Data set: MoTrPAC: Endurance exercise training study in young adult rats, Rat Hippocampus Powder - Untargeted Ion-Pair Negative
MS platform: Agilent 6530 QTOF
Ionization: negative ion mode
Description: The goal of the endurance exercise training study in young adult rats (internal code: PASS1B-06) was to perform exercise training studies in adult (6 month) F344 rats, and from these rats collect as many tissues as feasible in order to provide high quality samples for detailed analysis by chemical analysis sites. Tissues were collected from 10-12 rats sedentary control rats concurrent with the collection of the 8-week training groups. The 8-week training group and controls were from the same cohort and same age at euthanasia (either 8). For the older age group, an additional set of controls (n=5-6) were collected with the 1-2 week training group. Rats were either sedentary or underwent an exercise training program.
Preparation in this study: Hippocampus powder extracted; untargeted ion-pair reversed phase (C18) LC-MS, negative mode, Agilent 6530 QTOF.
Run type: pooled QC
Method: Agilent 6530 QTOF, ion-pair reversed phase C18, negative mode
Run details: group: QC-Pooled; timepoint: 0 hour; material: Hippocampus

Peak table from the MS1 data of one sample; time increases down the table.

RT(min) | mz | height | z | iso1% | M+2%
0.14 | 608.914 | 9.1e2 | - | - | -
0.19 | 698.924 | 9.2e2 | - | - | -
0.23 | 632.886 | 9.7e2 | - | - | -
0.24 | 614.927 | 1.3e3 | - | - | -
0.26 | 594.930 | 9.6e2 | - | - | -
0.31 | 574.958 | 1.1e3 | - | - | -
0.31 | 638.974 | 9.1e2 | - | - | -
0.33 | 576.938 | 1.4e3 | - | - | -
0.33 | 634.891 | 1.1e3 | - | - | -
0.34 | 618.912 | 1.0e3 | - | - | -
0.34 | 632.944 | 9.3e2 | - | - | -
0.41 | 656.966 | 1.0e3 | - | - | -
0.44 | 640.953 | 9.3e2 | - | - | -
0.44 | 614.920 | 8.9e2 | - | - | -
0.48 | 616.928 | 1.5e3 | - | - | -
0.49 | 628.988 | 9.4e2 | - | - | -
0.53 | 638.964 | 9.7e2 | - | - | -
0.59 | 594.931 | 9.3e2 | - | - | -
0.61 | 628.871 | 9.4e2 | - | - | -
0.61 | 604.975 | 8.8e2 | - | - | -
0.64 | 381.009 | 1.1e3 | - | - | -
0.66 | 616.924 | 1.3e3 | - | - | -
0.66 | 440.969 | 8.8e2 | - | - | -
0.69 | 600.956 | 1.2e3 | - | - | -
0.69 | 416.980 | 9.7e2 | - | - | -
0.69 | 621.003 | 8.8e2 | - | - | -
0.71 | 340.995 | 1.0e3 | - | - | -
0.73 | 634.882 | 9.9e2 | - | - | -
0.74 | 638.972 | 1.2e3 | - | - | -
0.74 | 552.883 | 1.1e3 | - | - | -
0.74 | 558.962 | 1.0e3 | - | - | -
0.74 | 616.936 | 1.0e3 | - | - | -
0.76 | 510.937 | 1.1e3 | - | - | -
0.76 | 734.913 | 1.1e3 | - | - | -
0.79 | 545.011 | 9.5e2 | - | - | -
0.79 | 716.933 | 9.2e2 | - | - | -
0.81 | 532.919 | 9.8e2 | - | - | -
0.83 | 119.036 | 9.8e2 | - | - | -
0.84 | 634.928 | 1.1e3 | - | - | -
0.91 | 540.971 | 1.3e3 | - | - | -
